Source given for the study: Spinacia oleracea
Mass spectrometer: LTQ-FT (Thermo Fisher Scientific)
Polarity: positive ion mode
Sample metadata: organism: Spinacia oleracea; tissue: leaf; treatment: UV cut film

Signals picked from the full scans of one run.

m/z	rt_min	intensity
460.695	19.88	1.4e4
691.014	19.88	1.3e4
1008.030	19.88	1.3e4
1059.561	19.88	1.3e4
614.240	19.88	1.3e4
425.258	19.88	1.3e4
325.204	19.88	1.2e4
1204.469	19.88	1.2e4
827.707	19.88	1.0e4
927.242	19.88	1.0e4
327.720	19.88	8.5e3
368.565	19.91	2.8e4
1128.428	19.91	2.2e4
1059.701	19.91	2.0e4
609.133	19.91	1.5e4
749.484	19.91	1.2e4
812.421	19.91	1.1e4
691.070	19.94	2.9e4
701.289	19.94	2.7e4
1059.851	19.94	1.5e4
688.799	19.97	2.4e4
688.656	19.97	2.0e4
602.825	20.00	2.8e4
971.375	20.00	2.4e4
598.075	20.00	2.0e4
688.511	20.00	1.9e4
927.373	20.00	1.5e4
381.036	20.00	9.0e3
738.921	20.03	2.6e4
648.169	20.03	2.6e4
648.086	20.03	2.6e4
863.890	20.03	2.4e4
598.156	20.03	2.2e4
812.611	20.03	2.1e4
739.011	20.03	1.5e4
635.318	20.03	1.5e4
374.145	20.03	1.4e4
764.720	20.03	1.3e4
778.598	20.03	1.3e4
1120.084	20.03	1.2e4
1109.853	20.03	1.1e4
971.249	20.06	2.3e4
812.913	20.06	1.8e4
350.117	20.06	1.8e4
812.711	20.06	1.7e4
1109.999	20.06	1.5e4
1109.567	20.06	1.4e4
708.091	20.06	1.4e4
776.699	20.06	1.4e4
1109.427	20.06	1.1e4
812.808	20.06	8.1e3
971.124	20.10	3.1e4
707.001	20.10	2.6e4
970.999	20.10	2.5e4
706.273	20.10	2.4e4
970.873	20.10	2.2e4
707.184	20.10	1.8e4
597.847	20.10	1.7e4
460.687	20.10	1.5e4
647.655	20.10	1.3e4
469.354	20.10	1.1e4
597.691	20.10	1.0e4
368.557	20.10	8.9e3
777.601	20.13	2.1e4
598.311	20.13	1.4e4
971.749	20.13	1.2e4
598.231	20.13	1.0e4
811.920	20.16	3.1e4
598.080	20.16	2.3e4
597.771	20.16	1.0e4
309.998	20.16	9.4e3
982.637	20.16	8.1e3
641.220	20.19	1.9e4
987.373	20.19	1.7e4
862.999	20.19	1.5e4
1109.712	20.19	9.9e3
647.823	20.19	8.2e3
266.233	20.19	8.0e3
308.001	20.22	1.1e4
502.570	20.26	1.4e4
411.129	20.26	1.1e4
764.189	20.26	8.0e3
549.749	20.29	1.7e4
795.524	20.29	1.2e4
764.490	20.29	1.2e4
727.303	20.29	9.3e3
519.245	20.32	3.0e4
595.644	20.32	2.3e4
649.977	20.32	2.1e4
536.271	20.32	2.0e4
575.235	20.32	1.7e4
595.813	20.32	1.3e4
593.246	20.32	1.2e4
829.108	20.32	1.1e4
1127.317	20.32	8.5e3
1020.247	20.35	2.9e4
714.874	20.35	2.7e4
907.134	20.35	2.6e4
595.311	20.35	2.6e4
502.580	20.35	2.0e4
1020.102	20.35	2.0e4
795.411	20.35	1.5e4
1105.651	20.35	1.4e4
549.827	20.35	1.3e4
894.838	20.35	1.1e4
539.601	20.35	1.1e4
716.072	20.35	9.8e3
215.842	20.35	8.8e3
595.562	20.38	3.0e4
649.886	20.38	2.9e4
1019.812	20.38	2.3e4
755.299	20.38	2.0e4
549.904	20.38	1.8e4
1019.668	20.38	1.7e4
595.729	20.38	1.7e4
595.227	20.38	1.1e4
1019.959	20.41	3.1e4
540.614	20.41	3.1e4
892.340	20.41	2.8e4
794.192	20.41	2.6e4
1020.389	20.41	2.5e4
350.117	20.41	2.3e4
649.157	20.41	2.2e4
1020.530	20.41	2.1e4
714.974	20.41	2.1e4
236.184	20.41	2.0e4
1020.090	20.41	1.9e4
793.190	20.41	1.5e4
549.673	20.41	1.4e4
892.212	20.41	1.3e4
541.282	20.41	1.3e4
309.998	20.41	1.1e4
269.804	20.41	9.6e3
538.287	20.41	9.4e3
893.216	20.44	2.9e4
651.067	20.44	1.7e4
371.207	20.44	1.4e4
836.658	20.44	1.1e4
836.768	20.44	9.6e3
874.874	20.48	1.7e4
650.974	20.48	1.0e4
894.463	20.48	8.9e3
1141.329	20.51	2.6e4
1140.659	20.51	8.9e3
863.623	20.54	3.1e4
863.372	20.54	2.9e4
339.093	20.54	1.2e4
691.039	20.57	2.6e4
679.283	20.57	1.1e4
309.998	20.60	8.7e3
267.745	20.64	2.9e4
267.741	20.64	2.0e4
552.832	20.64	1.9e4
519.245	20.64	1.3e4
1207.009	20.64	1.2e4
269.139	20.64	1.2e4
345.525	20.64	9.0e3
236.184	20.67	2.3e4
841.185	20.67	1.7e4
820.254	20.67	1.5e4
825.209	20.67	1.4e4
1211.531	20.67	1.3e4
394.899	20.67	1.2e4
1411.506	20.67	1.2e4
381.036	20.67	9.7e3
614.283	20.70	2.1e4
691.068	20.70	2.1e4
552.850	20.70	2.0e4
789.789	20.70	1.8e4
552.857	20.70	1.7e4
502.590	20.70	1.6e4
394.894	20.70	1.5e4
1078.748	20.70	1.3e4
614.293	20.70	1.2e4
1078.605	20.70	1.1e4
552.867	20.70	1.0e4
691.081	20.70	1.0e4
460.716	20.70	9.9e3
425.276	20.70	9.4e3
460.721	20.70	8.2e3
857.274	20.74	2.2e4
754.258	20.74	2.1e4
1105.664	20.74	1.4e4
1079.040	20.74	1.1e4
1006.702	20.77	1.1e4
642.241	20.80	2.4e4
614.252	20.84	1.6e4
789.751	20.84	1.5e4
394.877	20.84	1.1e4
460.693	20.84	9.5e3
308.001	20.84	9.1e3
625.358	20.87	1.3e4
982.701	20.87	8.8e3
685.163	20.90	3.0e4
1105.402	20.90	1.6e4
425.264	20.90	1.5e4
502.584	20.90	1.4e4
982.371	20.90	1.4e4
1090.025	20.90	1.4e4
717.228	20.90	1.3e4
469.354	20.90	9.3e3
1122.145	20.93	2.4e4
504.640	20.93	1.9e4
394.892	20.93	1.8e4
425.267	20.93	1.6e4
460.707	20.93	1.5e4
1208.543	20.93	1.4e4
368.566	20.93	1.2e4
541.282	20.93	1.2e4
519.245	20.93	8.4e3
1047.738	20.97	2.9e4
1047.334	20.97	2.9e4
924.355	20.97	2.7e4
1122.218	20.97	2.2e4
1208.313	20.97	2.1e4
1047.269	20.97	1.9e4
982.060	20.97	1.5e4
924.298	20.97	1.4e4
591.172	20.97	1.4e4
979.275	20.97	1.4e4
982.316	20.97	1.4e4
982.190	20.97	1.2e4
425.093	21.00	2.8e4
981.941	21.00	2.7e4
665.309	21.00	2.5e4
982.005	21.00	2.5e4
924.414	21.00	2.3e4
1122.075	21.00	2.2e4
691.063	21.00	2.2e4
1122.291	21.00	2.1e4
236.184	21.00	2.1e4
1121.933	21.00	2.0e4
924.178	21.00	2.0e4
1121.998	21.00	1.9e4
394.898	21.00	1.6e4
1208.384	21.00	1.4e4
425.274	21.00	1.4e4
981.874	21.00	1.4e4
460.712	21.00	1.2e4
873.168	21.00	1.2e4
368.570	21.00	1.1e4
872.947	21.00	1.0e4
308.001	21.00	9.5e3
1047.801	21.00	9.3e3
642.241	21.03	3.0e4
924.472	21.03	1.9e4
552.855	21.03	1.7e4
1047.206	21.03	1.5e4
924.237	21.03	1.3e4
950.331	21.03	9.6e3
368.573	21.03	8.6e3
786.283	21.06	2.7e4
614.291	21.06	1.9e4
789.791	21.06	1.7e4
552.863	21.06	1.6e4
502.603	21.06	1.2e4
394.904	21.06	1.2e4
425.280	21.06	1.1e4
460.720	21.06	1.1e4
1105.699	21.06	9.8e3
484.186	21.13	1.7e4
591.172	21.16	1.5e4
656.221	21.16	1.4e4
885.398	21.19	2.4e4
885.151	21.19	1.5e4
921.382	21.19	1.2e4
593.245	21.19	1.1e4
958.444	21.23	1.6e4
394.896	21.23	1.4e4
691.058	21.26	1.9e4
552.849	21.26	1.7e4
502.594	21.26	1.4e4
340.630	21.26	1.2e4
905.336	21.26	8.3e3
681.241	21.29	1.9e4
719.218	21.29	1.1e4
1289.538	21.29	9.6e3
541.282	21.33	9.7e3
471.150	21.36	1.3e4
308.001	21.36	9.1e3
415.124	21.36	9.0e3
643.324	21.39	1.9e4
671.365	21.39	1.3e4
873.269	21.39	9.0e3
847.231	21.39	8.6e3
394.891	21.43	1.4e4
691.035	21.46	1.6e4
551.353	21.46	1.2e4
711.360	21.49	2.4e4
467.119	21.49	1.1e4
693.350	21.49	9.8e3
509.094	21.52	1.1e4
266.233	21.52	9.0e3
1382.034	21.55	1.2e4
1135.520	21.55	1.1e4
308.001	21.55	9.3e3
699.178	21.58	2.8e4
765.225	21.58	2.5e4
691.043	21.58	1.9e4
789.761	21.58	1.7e4
552.839	21.58	1.6e4
655.200	21.58	1.3e4
1105.652	21.58	1.2e4
218.103	21.58	1.0e4
599.198	21.62	1.4e4
309.998	21.62	1.2e4
502.571	21.62	8.5e3
467.622	21.65	1.6e4
608.288	21.65	1.3e4
1035.525	21.65	1.2e4
691.023	21.65	1.2e4
381.036	21.69	1.0e4
627.157	21.72	2.0e4
1009.284	21.72	1.9e4
425.268	21.72	1.3e4
249.206	21.72	9.8e3
350.117	21.75	2.3e4
525.182	21.75	1.9e4
921.404	21.75	1.2e4
1105.676	21.75	1.2e4
785.252	21.78	1.8e4
552.854	21.78	1.6e4
542.209	21.78	1.5e4
641.172	21.78	1.3e4
460.715	21.78	9.7e3
839.337	21.81	1.7e4
589.193	21.81	1.1e4
1140.660	21.81	9.9e3
1001.391	21.84	8.2e3
529.215	21.91	2.3e4
321.762	21.91	1.6e4
482.640	21.91	1.2e4
1293.046	21.91	9.8e3
872.285	21.94	2.0e4
965.180	21.94	1.1e4
552.871	21.94	1.0e4
460.720	21.94	8.3e3
335.597	21.98	2.5e4
1279.461	21.98	1.6e4
552.859	21.98	1.4e4
691.085	21.98	1.2e4
709.140	21.98	1.1e4
1292.235	22.01	1.7e4
394.887	22.01	1.7e4
1137.474	22.01	1.2e4
345.526	22.01	8.4e3
593.245	22.04	3.1e4
691.043	22.04	2.8e4
614.258	22.04	2.5e4
789.763	22.04	2.5e4
1131.488	22.04	2.4e4
552.835	22.04	2.1e4
1134.533	22.04	1.8e4
460.700	22.04	1.8e4
425.262	22.04	1.7e4
1105.646	22.04	1.5e4
921.382	22.04	1.5e4
502.580	22.04	1.4e4
368.561	22.04	1.2e4
610.273	22.04	1.1e4
1036.334	22.04	1.0e4
687.192	22.04	1.0e4
381.036	22.04	8.0e3
1120.732	22.07	2.5e4
425.093	22.07	1.8e4
1257.511	22.07	1.7e4
1235.317	22.07	1.2e4
345.532	22.07	9.6e3
324.623	22.07	9.1e3
1028.932	22.10	3.1e4
1029.268	22.10	2.8e4
350.117	22.14	2.2e4
503.192	22.14	1.5e4
394.880	22.14	1.3e4
855.331	22.14	1.2e4
425.256	22.14	1.1e4
502.573	22.14	1.0e4
492.245	22.14	9.8e3
460.693	22.14	9.8e3
309.998	22.14	9.1e3
368.556	22.14	8.8e3
1140.659	22.14	8.5e3
382.030	22.14	8.0e3
691.057	22.17	2.5e4
789.779	22.17	2.2e4
394.895	22.17	1.9e4
368.570	22.17	1.2e4
469.175	22.17	1.2e4
425.265	22.26	1.1e4
691.051	22.29	3.1e4
614.268	22.29	3.0e4
590.246	22.29	1.9e4
458.203	22.29	9.9e3
240.658	22.32	2.8e4
1089.594	22.32	2.6e4
394.897	22.32	1.8e4
460.712	22.32	1.5e4
368.566	22.32	1.0e4
1050.573	22.35	2.2e4
498.343	22.35	2.2e4
